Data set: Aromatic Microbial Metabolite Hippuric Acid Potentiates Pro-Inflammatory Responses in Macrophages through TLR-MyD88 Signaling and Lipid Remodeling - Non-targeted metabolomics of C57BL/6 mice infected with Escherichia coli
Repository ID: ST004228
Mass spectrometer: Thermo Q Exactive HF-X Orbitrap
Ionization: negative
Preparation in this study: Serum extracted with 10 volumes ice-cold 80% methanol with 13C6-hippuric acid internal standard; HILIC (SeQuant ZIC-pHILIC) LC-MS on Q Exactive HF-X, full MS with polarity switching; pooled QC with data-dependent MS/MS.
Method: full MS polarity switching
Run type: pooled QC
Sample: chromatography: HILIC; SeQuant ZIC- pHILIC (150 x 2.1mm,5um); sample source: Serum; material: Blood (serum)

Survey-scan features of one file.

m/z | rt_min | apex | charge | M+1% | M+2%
94.9807 | 10.38 | 1.0e7 | - | - | -
135.0300 | 10.38 | 8.3e6 | 1 | 4 | 1
96.9697 | 10.40 | 2.0e7 | - | - | -
133.0143 | 10.40 | 1.4e7 | - | - | -
96.9696 | 10.44 | 2.4e7 | - | - | -
94.9807 | 10.44 | 9.3e6 | - | - | -
94.9807 | 10.46 | 9.8e6 | - | - | -
194.9061 | 10.57 | 4.9e6 | - | - | -
94.9807 | 10.59 | 9.9e6 | - | - | -
259.0227 | 10.73 | 4.8e6 | 1 | 6 | 1
96.9697 | 10.74 | 9.3e6 | - | - | -
94.9807 | 10.78 | 9.5e6 | - | - | -
194.9061 | 10.86 | 6.7e6 | - | - | -
174.9567 | 10.86 | 6.3e6 | - | - | -
94.9807 | 10.92 | 9.1e6 | - | - | -
96.9697 | 10.92 | 6.2e6 | - | - | -
96.9697 | 10.95 | 6.3e6 | - | - | -
174.9567 | 10.99 | 3.4e7 | - | - | -
274.8823 | 11.05 | 6.0e6 | - | - | -
350.9210 | 11.07 | 2.9e7 | - | - | -
86.9747 | 11.09 | 7.9e6 | - | - | -
526.8855 | 11.09 | 6.3e6 | 1 | 4 | 3
156.9461 | 11.10 | 4.7e7 | - | - | -
173.0094 | 11.10 | 2.6e7 | 1 | 8 | 1
129.0194 | 11.10 | 8.1e6 | 1 | 5 | -
96.9601 | 11.12 | 3.8e7 | - | - | -
86.9748 | 11.12 | 8.2e6 | - | - | -
174.9567 | 11.14 | 1.9e8 | 1 | 1 | 1
96.9601 | 11.14 | 6.6e7 | - | - | -
86.9747 | 11.16 | 9.0e6 | - | - | -
264.9427 | 11.16 | 5.3e6 | 1 | 3 | 5
78.9591 | 11.16 | 5.2e6 | - | - | -
96.9601 | 11.20 | 1.6e8 | 1 | 0 | 5
194.9276 | 11.22 | 1.0e8 | 1 | 0 | 9
96.9601 | 11.24 | 1.9e8 | 1 | 0 | 1
272.9244 | 11.24 | 2.3e7 | 1 | 1 | 5
111.0088 | 11.25 | 8.1e6 | - | - | -
191.0199 | 11.31 | 1.9e8 | 1 | 7 | 1
288.9874 | 11.31 | 7.3e6 | 1 | 6 | 4
96.9601 | 11.33 | 8.4e7 | - | - | -
111.0088 | 11.40 | 5.7e6 | - | - | -
84.0091 | 11.44 | 4.4e6 | - | - | -
86.9747 | 11.52 | 6.0e6 | - | - | -
94.9807 | 11.57 | 7.9e6 | - | - | -
350.9210 | 11.59 | 3.0e7 | - | - | -
526.8855 | 11.59 | 6.1e6 | - | - | -
191.0199 | 11.72 | 6.5e7 | 1 | 6 | -
94.9806 | 11.82 | 7.4e6 | - | - | -
156.9462 | 11.87 | 3.4e7 | - | - | -
86.9747 | 11.89 | 4.6e6 | - | - | -
174.9568 | 11.99 | 1.2e8 | - | - | -
156.9462 | 12.00 | 3.3e7 | 1 | 1 | -
191.0199 | 12.12 | 1.9e7 | - | - | -
174.9567 | 12.15 | 1.2e8 | - | - | -
94.9806 | 12.17 | 6.8e6 | - | - | -
156.9462 | 12.25 | 3.1e7 | - | - | -
191.0199 | 12.25 | 1.6e7 | - | - | -
94.9807 | 12.25 | 6.8e6 | - | - | -
84.0091 | 12.27 | 4.7e6 | - | - | -
174.9567 | 12.36 | 1.1e8 | - | - | -
274.8823 | 12.46 | 1.6e7 | - | - | -
94.9807 | 12.55 | 6.6e6 | - | - | -
84.0091 | 12.79 | 4.6e6 | - | - | -
191.0199 | 12.81 | 8.7e6 | - | - | -
112.9373 | 12.87 | 4.7e6 | - | - | -
94.9807 | 12.93 | 6.4e6 | - | - | -
112.9373 | 12.96 | 1.4e7 | - | - | -
112.9373 | 13.00 | 1.5e7 | - | - | -
84.0091 | 13.00 | 4.5e6 | - | - | -
191.0199 | 13.08 | 7.4e6 | - | - | -
174.9567 | 13.12 | 9.3e7 | - | - | -
156.9462 | 13.12 | 2.6e7 | - | - | -
84.0091 | 13.13 | 4.8e6 | - | - | -
94.9807 | 13.19 | 6.5e6 | - | - | -
84.0092 | 13.25 | 4.5e6 | - | - | -
174.9568 | 13.27 | 9.1e7 | 1 | 0 | -
94.9807 | 13.36 | 6.1e6 | - | - | -
191.0199 | 13.57 | 7.7e6 | - | - | -
94.9807 | 13.61 | 6.5e6 | - | - | -
156.9462 | 13.68 | 2.4e7 | - | - | -
174.9567 | 13.70 | 8.6e7 | - | - | -
94.9807 | 13.70 | 6.4e6 | - | - | -
94.9807 | 13.72 | 6.1e6 | - | - | -
191.0199 | 13.79 | 5.5e6 | - | - | -
274.8823 | 13.81 | 1.2e7 | - | - | -
191.0199 | 13.89 | 5.7e6 | - | - | -
156.9462 | 13.91 | 2.3e7 | - | - | -
174.9567 | 13.94 | 8.4e7 | - | - | -
173.1046 | 13.94 | 8.5e6 | - | - | -
94.9807 | 13.96 | 6.1e6 | - | - | -
174.9567 | 14.00 | 8.3e7 | - | - | -
173.1046 | 14.02 | 1.0e7 | 1 | 6 | -
94.9807 | 14.21 | 5.9e6 | - | - | -
94.9807 | 14.25 | 5.9e6 | - | - | -
94.9807 | 14.44 | 6.0e6 | - | - | -
174.9567 | 14.49 | 8.0e7 | - | - | -
191.0199 | 14.57 | 4.6e6 | - | - | -
191.0199 | 14.66 | 4.5e6 | - | - | -
84.0091 | 14.66 | 4.4e6 | - | - | -
156.9461 | 14.81 | 2.2e7 | - | - | -
84.0091 | 14.83 | 4.5e6 | - | - | -
94.9807 | 14.85 | 5.9e6 | - | - | -
191.0199 | 14.95 | 4.4e6 | - | - | -
174.9567 | 15.02 | 7.4e7 | - | - | -
156.9461 | 15.12 | 2.1e7 | - | - | -
94.9806 | 15.12 | 5.7e6 | - | - | -
94.9806 | 15.15 | 5.7e6 | - | - | -
94.9807 | 15.25 | 6.0e6 | - | - | -
94.9806 | 15.31 | 5.7e6 | - | - | -
94.9806 | 15.66 | 5.6e6 | - | - | -
100.9856 | 15.82 | 8.6e6 | - | - | -
94.9806 | 15.82 | 5.9e6 | - | - | -
100.9856 | 15.85 | 1.8e7 | - | - | -
162.9601 | 15.85 | 8.4e6 | - | - | -
188.9394 | 15.85 | 6.3e6 | - | - | -
196.9387 | 15.91 | 1.4e7 | 1 | 1 | -
162.9601 | 15.95 | 9.8e7 | - | - | -
188.9394 | 15.95 | 7.6e7 | - | - | -
122.9676 | 15.99 | 7.0e7 | - | - | -
140.9781 | 16.00 | 9.3e6 | - | - | -
145.9835 | 16.00 | 6.6e6 | - | - | -
122.9675 | 16.02 | 9.9e7 | - | - | -
100.9856 | 16.02 | 8.0e7 | 1 | 1 | 1
258.9132 | 16.02 | 5.7e6 | - | - | -
162.9601 | 16.04 | 1.6e8 | - | - | -
80.0118 | 16.04 | 8.5e6 | - | - | -
96.9883 | 16.06 | 1.2e7 | - | - | -
188.9394 | 16.08 | 1.3e8 | - | - | -
145.9835 | 16.08 | 8.1e6 | 1 | 4 | -
122.9675 | 16.10 | 1.1e8 | 1 | 1 | 1
166.9574 | 16.10 | 6.0e7 | 1 | 2 | -
184.9680 | 16.10 | 2.1e7 | 1 | 2 | 2
206.9500 | 16.10 | 1.5e7 | 1 | 2 | -
312.9144 | 16.10 | 9.5e6 | 1 | 4 | 4
718.7625 | 16.10 | 4.8e6 | 1 | 12 | -
294.9037 | 16.12 | 1.1e8 | 1 | 4 | 1
334.8964 | 16.12 | 1.1e8 | 1 | 4 | 2
347.8860 | 16.12 | 4.5e7 | 1 | 5 | -
367.8822 | 16.12 | 3.9e7 | - | - | -
506.8326 | 16.12 | 1.9e7 | 1 | 7 | -
272.9219 | 16.12 | 1.1e7 | - | - | -
579.8115 | 16.12 | 6.1e6 | - | - | -
314.9002 | 16.12 | 4.4e6 | - | - | -
228.9319 | 16.13 | 1.8e8 | 1 | 2 | -
162.9601 | 16.13 | 1.7e8 | 1 | 1 | 1
400.8681 | 16.13 | 1.2e8 | 1 | 4 | 2
268.9246 | 16.13 | 4.3e7 | 1 | 2 | 1
440.8608 | 16.13 | 3.4e7 | - | - | -
612.7974 | 16.13 | 1.8e7 | 1 | 8 | 3
559.8151 | 16.13 | 6.3e6 | 1 | 9 | -
665.7801 | 16.13 | 4.4e6 | - | - | -
484.8508 | 16.13 | 4.4e6 | - | - | -
100.9856 | 16.15 | 8.2e7 | - | - | -
144.9754 | 16.15 | 5.0e7 | 1 | 2 | -
80.0118 | 16.15 | 8.2e6 | - | - | -
145.9837 | 16.15 | 8.1e6 | - | - | -
546.8255 | 16.15 | 7.5e6 | 1 | 6 | 5
824.7273 | 16.15 | 5.5e6 | 1 | 11 | -
196.9387 | 16.23 | 1.2e7 | 1 | 2 | 1
416.8422 | 16.26 | 6.5e6 | 1 | 5 | 6
100.9856 | 16.28 | 5.1e7 | - | - | -
350.8702 | 16.28 | 7.3e6 | - | - | -
178.9340 | 16.28 | 5.0e6 | - | - | -
122.9675 | 16.30 | 3.9e7 | - | - | -
244.9059 | 16.30 | 1.5e7 | 1 | 2 | 6
196.9387 | 16.30 | 1.2e7 | - | - | -
116.9595 | 16.30 | 1.1e7 | - | - | -
310.8777 | 16.30 | 1.0e7 | 1 | 3 | 7
204.9133 | 16.32 | 2.0e7 | 1 | 2 | 7
138.9415 | 16.34 | 1.1e7 | 1 | 1 | 6
182.9313 | 16.34 | 7.2e6 | 1 | 3 | 6
178.9340 | 16.34 | 4.4e6 | - | - | -
116.9595 | 16.42 | 2.0e7 | - | - | -
160.9494 | 16.42 | 1.9e7 | - | - | -
220.8873 | 16.42 | 7.4e6 | 1 | 2 | 13
100.9856 | 16.43 | 9.5e6 | - | - | -
94.9807 | 16.43 | 6.2e6 | - | - | -
160.9495 | 16.47 | 2.0e7 | 1 | 2 | 7
116.9596 | 16.47 | 2.0e7 | 1 | 1 | 1
139.9755 | 16.47 | 4.7e6 | - | - | -
174.9567 | 16.49 | 3.6e7 | - | - | -
212.9128 | 16.51 | 6.3e6 | - | - | -
94.9807 | 16.53 | 6.4e6 | - | - | -
156.9461 | 16.55 | 8.1e6 | - | - | -
174.9567 | 16.62 | 3.9e7 | - | - | -
156.9461 | 16.66 | 9.9e6 | - | - | -
94.9806 | 16.81 | 5.3e6 | - | - | -
156.9461 | 16.83 | 1.3e7 | - | - | -
196.9387 | 16.85 | 4.8e6 | 1 | 1 | -
156.9461 | 16.97 | 1.4e7 | - | - | -
94.9806 | 16.99 | 5.1e6 | - | - | -
156.9461 | 17.12 | 1.5e7 | - | - | -
174.9567 | 17.18 | 6.2e7 | - | - | -
94.9806 | 17.18 | 5.5e6 | - | - | -
156.9461 | 17.19 | 1.5e7 | - | - | -
174.9567 | 17.27 | 6.5e7 | - | - | -
156.9461 | 17.40 | 1.6e7 | - | - | -
174.9567 | 17.55 | 6.6e7 | - | - | -
156.9461 | 17.55 | 1.6e7 | - | - | -
274.8822 | 17.55 | 7.9e6 | - | - | -
